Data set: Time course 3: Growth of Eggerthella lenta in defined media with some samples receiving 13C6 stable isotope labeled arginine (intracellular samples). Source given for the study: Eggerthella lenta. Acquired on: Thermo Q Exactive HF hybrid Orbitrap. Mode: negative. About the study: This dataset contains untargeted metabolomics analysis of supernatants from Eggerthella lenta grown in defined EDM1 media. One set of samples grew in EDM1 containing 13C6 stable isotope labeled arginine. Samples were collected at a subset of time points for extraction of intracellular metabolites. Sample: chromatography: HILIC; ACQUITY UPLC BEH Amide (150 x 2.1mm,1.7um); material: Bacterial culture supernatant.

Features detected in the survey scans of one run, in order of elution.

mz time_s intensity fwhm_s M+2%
231.829 112 4.2e4 4 -
206.834 112 4.1e4 2 -
169.916 112 4.1e4 4 -
137.918 112 3.9e4 8 -
94.920 112 3.8e4 3 -
254.866 112 3.5e4 4 -
178.921 112 3.5e4 2 -
205.886 112 3.4e4 10 -
146.892 112 3.4e4 4 -
300.855 112 3.4e4 4 -
208.832 112 3.3e4 2 -
240.809 112 3.2e4 2 -
95.928 112 3.2e4 4 -
248.894 112 2.8e4 5 -
137.905 112 2.7e4 24 -
294.832 112 2.7e4 3 -
311.865 112 2.5e4 3 -
428.561 112 2.3e4 4 -
115.892 112 2.2e4 4 -
166.935 112 2.2e4 4 -
139.916 112 2.1e4 4 -
315.846 112 2.1e4 7 -
215.788 112 2.1e4 4 -
235.825 112 2.1e4 3 -
220.913 112 2.1e4 4 -
96.918 112 2.0e4 4 -
149.937 112 1.8e4 13 -
536.448 112 1.8e4 3 -
486.767 112 1.7e4 50 -
171.914 112 1.7e4 4 -
103.957 112 1.6e4 4 -
250.892 112 1.5e4 4 -
139.903 112 1.5e4 25 -
373.852 112 1.3e4 5 -
368.843 112 9.8e3 3 -
532.453 112 7.8e4 4 -
328.665 112 5.5e4 5 -
203.888 112 5.5e4 7 -
534.450 112 4.8e4 4 -
336.655 112 3.4e4 4 -
121.913 112 2.6e4 7 -
432.556 112 2.6e4 4 -
144.046 112 2.5e4 55 -
97.926 112 2.1e4 4 -
301.786 112 2.0e4 3 -
129.947 112 1.9e4 10 -
231.995 112 1.9e4 30 -
123.911 112 1.4e4 6 -
253.773 112 1.1e4 4 -
112.004 112 1.1e4 15 -
119.025 112 1.0e4 15 -
185.896 113 5.2e4 24 -
212.017 113 2.3e4 22 -
91.939 113 1.8e4 5 -
385.833 113 1.2e4 17 -
125.900 114 1.7e4 18 -
352.853 114 1.1e4 28 -
240.754 114 8.8e3 4 -
404.847 114 1.6e4 41 -
114.990 114 1.4e4 4 -
101.941 115 1.3e4 6 -
92.920 115 1.1e4 10 -
117.919 115 8.7e3 5 -
126.881 116 1.5e4 8 -
178.815 116 1.4e4 51 -
174.926 116 1.2e4 5 -
134.836 117 4.8e4 16 -
134.871 117 2.3e4 20 -
231.865 117 1.9e4 16 -
132.863 117 1.6e4 6 -
136.894 117 1.5e4 8 -
210.059 117 1.5e4 37 -
185.028 117 1.3e4 6 -
169.834 117 1.3e4 9 -
134.856 117 1.2e4 8 -
115.923 117 1.1e4 5 -
112.040 117 1.1e4 27 -
128.038 117 1.1e4 15 -
122.976 117 9.7e3 12 -
143.035 117 7.9e3 7 -
134.861 117 3.2e4 13 -
354.032 117 9.8e3 5 -
119.017 117 8.0e3 4 -
327.859 117 7.5e3 5 -
134.894 118 6.0e4 4 -
132.895 118 5.0e4 12 -
115.892 118 1.9e4 18 -
348.871 118 9.2e3 7 -
103.949 118 9.2e3 7 -
134.875 118 8.4e3 9 -
330.807 118 8.3e3 7 -
117.075 118 7.9e3 7 -
198.851 118 7.0e3 4 -
172.868 119 1.6e4 9 -
164.836 119 1.4e4 8 -
118.005 119 1.2e4 7 -
417.855 119 1.2e4 10 -
326.904 119 9.3e3 8 -
176.817 119 8.7e3 3 -
408.824 120 2.1e4 39 -
484.791 120 2.1e4 57 -
390.838 120 1.2e4 8 -
136.834 120 1.4e4 26 -
167.837 120 1.3e4 14 -
176.039 120 9.8e3 7 -
358.847 120 9.7e3 7 -
110.976 122 3.1e4 8 -
163.908 122 3.0e4 67 -
188.862 122 1.2e4 10 -
232.698 122 1.0e4 9 -
187.936 122 9.8e3 11 -
190.882 123 3.0e4 9 -
263.920 123 2.4e4 7 -
292.870 123 1.9e4 11 -
379.866 123 1.4e4 15 -
194.906 123 1.1e4 15 -
183.898 123 7.2e4 31 -
134.863 123 6.5e4 7 -
370.839 123 4.2e4 8 -
324.846 123 3.8e4 9 -
157.872 123 3.7e4 13 -
341.836 123 3.2e4 15 -
244.975 123 2.4e4 2 -
223.912 123 1.9e4 7 -
273.884 123 1.8e4 7 -
118.030 123 1.6e4 25 -
302.899 123 1.5e4 20 -
159.883 123 1.2e4 5 -
184.890 123 9.5e3 7 -
223.873 124 6.9e4 8 -
247.892 124 6.3e4 7 -
60.475 124 6.1e4 7 -
244.897 124 5.2e4 7 -
252.916 124 4.6e4 9 -
193.911 124 4.4e4 7 -
241.885 124 4.4e4 6 -
180.034 124 2.2e4 13 -
214.820 124 2.0e4 6 -
269.907 124 2.0e4 7 -
356.829 124 1.8e4 21 -
178.916 124 1.8e4 16 -
314.818 124 1.4e4 9 -
232.859 124 1.3e4 9 -
60.975 124 1.2e4 9 -
256.894 124 1.2e4 23 -
60.976 124 1.1e4 6 -
215.010 124 1.1e4 15 -
373.852 124 1.1e4 9 -
60.476 125 5.0e4 7 -
250.892 125 3.4e4 6 -
249.922 125 2.7e4 20 -
309.860 125 2.4e4 6 -
249.892 125 2.1e4 6 -
367.858 125 1.6e4 26 -
184.915 125 1.2e4 15 -
248.894 125 6.7e4 7 -
149.913 125 5.2e4 7 -
214.936 125 2.3e4 6 -
63.993 125 1.9e4 12 -
246.864 125 1.6e4 13 -
222.830 125 1.5e4 4 -
225.870 125 1.3e4 8 -
265.912 125 1.3e4 5 -
243.970 125 1.2e4 6 -
91.030 125 1.1e4 23 -
100.041 125 7.9e3 6 -
383.848 126 3.4e4 7 -
372.840 126 2.2e4 11 -
104.928 126 2.1e4 9 -
161.914 126 2.0e4 10 -
319.889 126 1.5e4 10 -
336.879 126 1.4e4 4 -
501.782 126 1.3e4 55 -
242.888 126 1.3e4 23 -
159.870 126 1.2e4 17 -
364.862 126 1.1e4 17 -
247.899 126 1.0e4 6 -
198.851 126 9.9e3 20 -
161.934 126 8.5e3 5 -
170.884 127 6.7e4 11 -
180.919 127 5.4e4 9 -
214.823 127 2.6e4 12 -
246.895 127 1.9e4 7 -
214.868 127 1.5e4 7 -
243.830 127 1.5e4 6 -
206.922 127 1.5e4 20 -
129.947 127 1.2e4 4 -
62.985 127 1.1e4 16 -
118.926 127 1.0e4 4 -
165.929 127 9.1e3 27 -
193.932 127 8.8e3 6 -
74.025 127 8.0e3 18 -
122.894 128 6.3e4 11 -
214.940 128 2.5e4 14 -
124.891 128 2.2e4 11 -
498.785 128 1.6e4 33 -
101.024 128 1.4e4 27 -
365.850 128 1.4e4 19 -
385.846 128 1.2e4 23 -
352.882 128 9.8e3 7 -
155.874 128 6.1e4 69 -
219.930 128 1.9e4 14 -
134.859 128 1.9e4 15 -
217.878 128 1.7e4 12 -
294.897 128 1.7e4 20 -
166.892 128 1.3e4 12 -
110.025 128 1.3e4 41 -
132.840 129 3.9e4 15 -
212.020 129 2.5e4 23 -
128.009 129 1.1e4 109 -
146.906 130 2.6e4 15 -
112.964 130 2.4e4 16 -
231.867 130 1.8e4 20 -
354.032 130 1.3e4 6 -
136.040 130 1.1e4 12 -
165.019 130 1.0e4 44 -
187.937 130 9.7e3 9 -
173.082 130 8.9e3 8 -
130.059 131 1.2e4 10 -
172.958 131 1.0e4 49 -
146.892 131 8.4e3 7 -
235.860 131 8.2e3 12 -
171.066 131 1.1e4 6 -
142.944 131 1.0e4 44 -
187.947 131 7.7e3 6 -
499.781 131 7.5e3 4 -
234.935 131 7.0e3 6 -
404.847 132 1.2e4 68 -
103.949 132 8.6e3 19 -
158.046 132 8.4e3 12 -
350.869 133 1.7e4 41 -
277.184 133 1.5e4 4 -
119.025 133 1.0e4 9 -
125.036 133 9.2e3 5 -
119.017 133 8.9e3 6 -
168.990 133 6.8e3 5 -
171.012 135 6.3e4 10 -
190.918 135 2.1e4 13 -
384.847 135 1.7e4 21 -
277.877 135 1.4e4 28 -
342.836 135 1.1e4 22 -
118.927 135 1.1e4 10 -
488.767 135 9.1e3 9 -
91.000 136 2.0e4 6 -
137.918 136 1.4e4 34 -
281.950 136 1.1e4 23 -
215.869 137 3.5e4 68 -
132.862 137 2.1e4 9 -
189.940 137 1.2e4 33 -
112.981 137 1.2e4 4 -
467.803 137 1.2e4 52 -
337.862 137 1.1e4 12 -
494.790 137 9.0e3 5 -
143.939 137 7.6e3 6 -
212.017 137 2.1e4 6 -
347.872 137 1.7e4 17 -
330.808 137 1.5e4 33 -
321.904 137 1.3e4 29 -
158.847 137 1.2e4 9 -
200.093 137 1.1e4 10 -
469.782 137 9.6e3 16 -
100.040 137 9.6e3 10 -
180.923 137 9.1e3 6 -
305.861 137 8.6e3 6 -
124.040 137 7.5e3 7 -
291.200 137 7.4e3 15 -
358.847 138 1.1e4 7 -
345.820 138 8.2e3 4 -
128.038 138 8.2e3 11 -
189.889 138 7.5e3 7 -
221.903 139 2.9e4 123 -
298.943 139 1.7e4 23 -
390.838 139 1.6e4 18 -
385.833 139 1.3e4 26 -
121.004 139 1.2e4 5 -
187.889 139 1.2e4 37 -
156.030 139 1.1e4 24 -
195.895 139 9.7e3 16 -
149.937 139 8.8e3 11 -
116.012 139 8.5e3 7 -
242.176 139 8.5e3 19 -
421.837 139 8.0e3 7 -
177.913 139 7.9e3 3 -
337.844 139 7.0e3 5 -
132.841 139 3.0e4 7 -
134.838 139 2.6e4 8 -
112.965 139 2.0e4 7 -
146.908 139 1.7e4 7 -
417.855 139 1.4e4 64 -
143.952 139 1.2e4 24 -
385.874 139 1.1e4 39 -
184.915 139 9.2e3 8 -
241.833 139 8.8e3 7 -
462.801 139 7.8e3 7 -
189.906 139 7.4e3 23 -
116.059 139 6.9e3 7 -
157.051 139 6.7e3 7 -
257.857 140 9.9e3 4 -
161.057 140 8.6e3 7 -
168.990 140 8.0e3 12 -
223.900 141 1.1e4 50 -
190.978 142 2.9e4 16 -
190.937 142 1.8e4 10 -
235.994 142 7.3e3 9 -
62.985 142 7.2e3 10 -
140.986 142 6.1e4 30 -
132.874 142 2.1e4 4 -
165.906 142 1.8e4 33 -
294.180 142 9.1e3 27 -
187.816 142 7.6e3 4 -
74.025 143 1.1e4 17 -
339.201 143 1.0e4 5 -
236.901 143 9.9e3 12 -
121.913 143 9.5e3 10 -
309.047 143 8.9e3 10 -
128.062 143 8.3e3 10 -
251.060 143 7.4e3 8 -
130.059 144 1.2e4 7 -
352.854 144 1.0e4 10 -
357.846 144 8.6e3 4 -
140.986 145 6.0e4 13 -
91.020 145 5.0e4 10 -
146.972 145 2.6e4 27 -
212.133 145 2.3e4 26 -
231.998 145 1.9e4 26 -
405.832 145 9.4e3 28 -
187.947 145 7.9e3 6 -
180.973 145 6.9e3 6 -
230.941 145 7.4e3 8 -
119.025 146 1.2e4 11 -
300.920 147 9.1e3 9 -
291.161 147 9.0e3 8 -
212.016 148 1.9e4 10 -
212.087 148 1.4e4 6 -
241.829 148 9.3e3 12 -
385.846 148 9.0e3 10 -
357.881 148 8.9e3 13 -
101.981 148 7.6e3 10 -
190.881 148 2.9e4 43 -
146.905 148 2.1e4 9 -
231.867 148 1.6e4 17 -
112.990 148 1.3e4 10 -
227.895 148 1.3e4 44 -
214.821 148 1.3e4 10 -
246.928 148 1.2e4 19 -
124.984 148 1.2e4 7 -
223.908 148 9.0e3 13 -
234.935 148 8.9e3 8 -
187.894 148 7.6e3 5 -
231.945 149 1.3e4 11 -
270.943 149 1.2e4 39 -
407.827 149 1.1e4 12 -
331.933 149 8.1e3 8 -
190.938 150 1.7e4 14 -
214.938 150 1.5e4 22 -
383.848 150 1.3e4 7 -
146.945 150 1.0e4 11 -
173.082 150 9.6e3 8 -
154.924 150 8.7e3 14 -
333.839 150 8.5e3 7 -
178.916 150 8.4e3 7 -
146.972 150 2.2e4 16 -
378.811 150 1.3e4 44 -
214.081 150 1.2e4 66 -
241.968 150 9.0e3 20 -
159.869 150 8.9e3 10 -
242.888 150 8.6e3 8 -
305.216 150 8.3e3 6 -
187.937 150 8.2e3 16 -
271.922 151 9.3e3 13 -
127.870 151 7.8e3 13 -
102.934 152 1.4e4 8 -
146.906 153 2.0e4 42 -
136.894 153 1.6e4 33 -
176.039 153 1.1e4 8 -
145.862 153 9.7e3 16 -
187.947 153 8.8e3 7 -
139.873 153 8.8e3 12 -
100.041 153 8.2e3 13 -
235.861 153 8.1e3 5 -
189.810 153 7.0e3 11 -
257.857 153 6.8e3 6 -
253.093 153 2.4e4 8 -
124.955 153 2.4e4 6 -
188.888 153 1.3e4 46 -
127.015 153 1.2e4 42 -
103.040 153 1.1e4 27 -
187.894 153 9.2e3 10 -
83.025 153 7.9e3 7 -
128.062 153 7.5e3 8 -
186.864 153 7.1e3 5 -
112.964 154 2.2e4 11 -
352.881 154 1.7e4 9 -
212.063 154 1.5e4 133 -
486.767 154 1.4e4 30 -
327.860 154 1.3e4 30 -
231.918 154 1.3e4 26 -
279.857 154 1.2e4 22 -
241.893 154 1.1e4 9 -
193.070 154 9.9e3 18 -
